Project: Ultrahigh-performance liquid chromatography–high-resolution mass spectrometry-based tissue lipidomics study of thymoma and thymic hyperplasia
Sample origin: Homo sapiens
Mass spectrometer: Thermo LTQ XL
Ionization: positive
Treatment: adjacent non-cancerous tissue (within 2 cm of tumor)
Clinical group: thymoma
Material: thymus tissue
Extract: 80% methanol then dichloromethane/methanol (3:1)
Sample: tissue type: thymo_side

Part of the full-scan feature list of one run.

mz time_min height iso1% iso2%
102.126 4.10 1.2e4 - -
368.352 4.12 1.5e4 - -
382.404 4.16 1.5e4 27 -
801.581 4.17 8.0e3 - -
199.977 4.17 5.4e3 - -
157.134 4.17 5.4e3 - -
198.108 4.19 8.1e3 - -
199.980 4.19 5.9e3 - -
388.393 4.19 5.6e3 25 -
384.335 4.21 1.2e4 - -
429.418 4.21 6.8e3 25 -
429.392 4.21 6.4e3 - -
115.123 4.24 1.6e4 - -
358.368 4.26 3.2e4 - -
431.411 4.26 2.1e4 - -
538.518 4.26 1.3e4 30 -
384.371 4.26 6.1e3 27 -
429.392 4.28 6.9e3 31 -
804.552 4.36 7.7e3 - -
670.466 4.38 1.3e4 46 -
698.497 4.40 1.1e4 52 -
485.466 4.40 7.9e3 - -
384.363 4.45 8.6e3 - -
199.982 4.45 5.7e3 - -
722.680 4.45 5.2e3 47 -
384.336 4.47 1.6e4 - -
237.112 4.47 5.9e3 - -
516.424 4.49 9.5e3 24 -
338.331 4.50 8.4e3 36 -
436.342 4.54 3.9e4 - -
429.415 4.54 1.3e4 - -
429.422 4.54 6.4e3 - -
854.568 4.56 1.3e4 52 -
429.395 4.56 7.5e3 31 -
457.399 4.56 6.0e3 - -
457.436 4.57 2.7e4 - -
198.109 4.57 7.8e3 - -
876.557 4.57 7.3e3 52 -
428.364 4.59 7.8e3 - -
199.982 4.63 5.7e3 - -
384.331 4.64 7.6e3 - -
125.071 4.64 5.6e3 - -
447.382 4.66 1.3e4 - -
368.425 4.66 8.1e3 - -
139.123 4.66 5.2e3 - -
446.370 4.70 1.4e4 22 -
686.180 4.71 6.7e3 40 -
489.428 4.71 5.5e3 - -
452.518 4.73 8.9e3 - -
445.367 4.75 7.2e4 - -
384.339 4.75 1.1e4 - -
396.419 4.78 1.5e4 - -
138.055 4.82 7.0e4 - -
584.560 4.82 6.0e3 47 -
788.542 4.84 6.1e3 - -
754.537 4.85 1.6e4 44 -
832.574 4.85 1.1e4 - -
429.395 4.85 7.3e3 31 -
187.126 4.87 1.4e4 - -
199.984 4.89 5.8e3 - -
194.118 4.92 5.7e3 - -
111.091 4.98 2.8e4 - -
726.530 4.99 3.3e4 50 -
698.499 5.01 5.0e4 38 7
1170.749 5.03 1.4e4 67 -
489.430 5.03 8.2e3 42 -
900.558 5.03 5.5e3 - -
369.352 5.04 5.4e4 20 -
790.558 5.04 1.3e4 47 -
116.143 5.06 4.9e4 - -
221.060 5.06 8.0e3 - -
782.570 5.06 7.7e3 - -
804.553 5.06 7.4e3 46 -
774.564 5.06 7.3e3 47 -
767.696 5.06 6.8e3 - -
624.518 5.06 6.6e3 - -
384.356 5.08 2.5e4 - -
103.122 5.09 4.5e4 - -
412.378 5.09 2.3e4 25 -
199.984 5.09 1.0e4 - -
803.598 5.09 6.9e3 - -
755.541 5.09 6.8e3 - -
168.123 5.09 6.3e3 - -
359.371 5.09 6.2e3 - -
422.303 5.11 4.8e4 - -
355.368 5.11 2.0e4 16 -
826.594 5.11 1.5e4 47 -
324.217 5.11 8.9e3 - -
808.512 5.11 8.1e3 53 -
768.690 5.11 6.7e3 - -
721.679 5.11 6.5e3 49 -
231.971 5.11 5.7e3 - -
198.106 5.13 1.3e4 - -
356.352 5.13 1.1e4 33 -
766.537 5.13 1.0e4 49 -
434.323 5.13 1.0e4 35 -
105.042 5.13 9.1e3 - -
379.354 5.13 7.1e3 - -
384.935 5.13 6.4e3 - -
727.574 5.13 6.0e3 - -
